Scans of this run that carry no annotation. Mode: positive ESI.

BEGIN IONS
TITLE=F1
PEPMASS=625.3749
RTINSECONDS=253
622.028 100
623.031 24
540.007 11
477.987 5
558.019 4
541.009 3
475.996 3
393.970 3
455.987 2
END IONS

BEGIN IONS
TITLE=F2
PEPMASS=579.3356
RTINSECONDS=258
579.336 100
161.093 2
END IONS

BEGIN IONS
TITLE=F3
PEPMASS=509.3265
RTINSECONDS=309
509.324 100
135.120 59
481.251 55
205.155 54
END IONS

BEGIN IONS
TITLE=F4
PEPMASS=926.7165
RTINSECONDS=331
926.720 100
909.698 3
END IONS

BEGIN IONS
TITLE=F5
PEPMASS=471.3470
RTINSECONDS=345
445.226 100
427.213 68
433.231 49
446.230 33
411.252 24
463.232 18
434.238 18
428.222 13
80.947 10
175.144 9
201.166 8
412.254 8
187.147 7
205.158 7
END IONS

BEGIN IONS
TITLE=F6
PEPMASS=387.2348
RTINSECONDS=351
387.235 100
329.229 16
330.236 3
145.100 3
END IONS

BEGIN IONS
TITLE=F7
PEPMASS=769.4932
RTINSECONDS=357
769.492 100
431.091 1
END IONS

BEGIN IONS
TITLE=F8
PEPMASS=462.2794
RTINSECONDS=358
391.145 100
337.113 41
373.135 38
355.127 33
409.157 32
392.146 21
462.285 21
356.130 9
414.166 9
343.132 8
338.122 8
135.116 6
374.141 5
133.097 5
END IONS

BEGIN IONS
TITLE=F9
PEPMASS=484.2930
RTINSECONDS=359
484.295 100
409.159 25
300.260 24
END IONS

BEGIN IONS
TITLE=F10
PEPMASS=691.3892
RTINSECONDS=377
355.262 100
356.267 31
357.148 21
337.251 7
655.352 6
375.154 6
241.195 6
245.154 5
END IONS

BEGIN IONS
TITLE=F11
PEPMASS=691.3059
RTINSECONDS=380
357.147 100
358.152 19
691.308 15
355.267 8
359.148 7
375.158 5
END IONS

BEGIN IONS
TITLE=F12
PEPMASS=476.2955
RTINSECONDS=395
476.297 100
89.059 5
473.283 4
END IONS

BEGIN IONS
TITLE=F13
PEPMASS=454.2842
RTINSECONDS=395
454.280 100
161.130 5
95.085 4
175.147 4
109.100 4
187.147 4
173.132 3
189.163 3
89.058 3
149.095 3
END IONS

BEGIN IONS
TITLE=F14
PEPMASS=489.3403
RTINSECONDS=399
489.341 100
401.165 7
419.176 6
365.141 4
427.287 3
END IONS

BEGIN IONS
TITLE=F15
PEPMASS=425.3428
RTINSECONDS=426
147.117 100
175.145 72
161.132 57
385.178 51
267.211 49
173.131 46
95.085 40
81.068 39
107.085 37
203.145 35
203.181 35
133.102 34
163.147 32
93.070 32
END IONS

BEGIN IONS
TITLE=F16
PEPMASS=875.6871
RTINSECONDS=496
449.339 100
467.349 54
450.344 32
468.350 16
451.346 3
469.363 2
END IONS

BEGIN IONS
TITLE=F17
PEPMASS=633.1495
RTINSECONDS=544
633.150 100
357.073 6
223.066 4
END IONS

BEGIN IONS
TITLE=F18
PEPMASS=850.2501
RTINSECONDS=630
355.068 100
371.100 38
356.071 33
357.069 25
223.063 21
429.087 20
359.027 20
299.060 16
281.049 12
341.015 11
372.102 11
300.063 10
285.013 10
373.099 10
END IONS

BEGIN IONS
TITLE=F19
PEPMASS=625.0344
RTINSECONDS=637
622.029 100
623.031 19
540.007 11
477.987 5
558.017 4
475.994 3
393.972 3
455.987 3
END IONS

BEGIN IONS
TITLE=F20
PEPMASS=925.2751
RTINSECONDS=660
355.070 100
429.087 37
356.068 37
371.102 32
359.030 31
357.066 28
299.060 22
341.017 18
372.102 17
445.125 15
285.010 14
431.088 14
373.097 14
223.060 13
END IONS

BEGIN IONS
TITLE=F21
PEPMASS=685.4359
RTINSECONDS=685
685.436 100
559.519 2
END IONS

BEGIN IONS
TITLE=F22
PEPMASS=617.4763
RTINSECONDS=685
559.517 100
560.524 48
540.009 25
558.020 12
477.987 12
393.976 6
561.528 6
291.943 4
615.585 4
456.002 4
541.014 4
476.001 3
415.975 3
287.952 3
END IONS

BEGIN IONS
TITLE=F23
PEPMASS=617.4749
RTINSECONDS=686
559.517 100
560.520 37
540.006 21
558.014 9
561.529 6
331.958 6
615.574 5
393.969 5
477.990 5
475.993 5
455.986 4
413.975 3
END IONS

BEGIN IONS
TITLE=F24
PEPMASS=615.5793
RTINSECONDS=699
615.579 100
129.984 6
END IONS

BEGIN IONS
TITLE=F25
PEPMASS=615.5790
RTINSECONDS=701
615.580 100
615.474 3
END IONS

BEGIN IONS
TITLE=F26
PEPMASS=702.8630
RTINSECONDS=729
226.950 100
158.963 27
362.924 17
430.915 7
294.938 5
90.976 4
227.955 2
226.915 2
END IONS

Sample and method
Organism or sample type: Mus musculus
MS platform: maXis
Run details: method: C18 UHPLC maXis positive; genotype: ChAT-Cre; extract: 50% methanol; treatment: control (no stimulation); time: post-injection day 9; material: fecal pellet; latitude and longitude as deposited: 34.15 N, 118.14 W
Dataset: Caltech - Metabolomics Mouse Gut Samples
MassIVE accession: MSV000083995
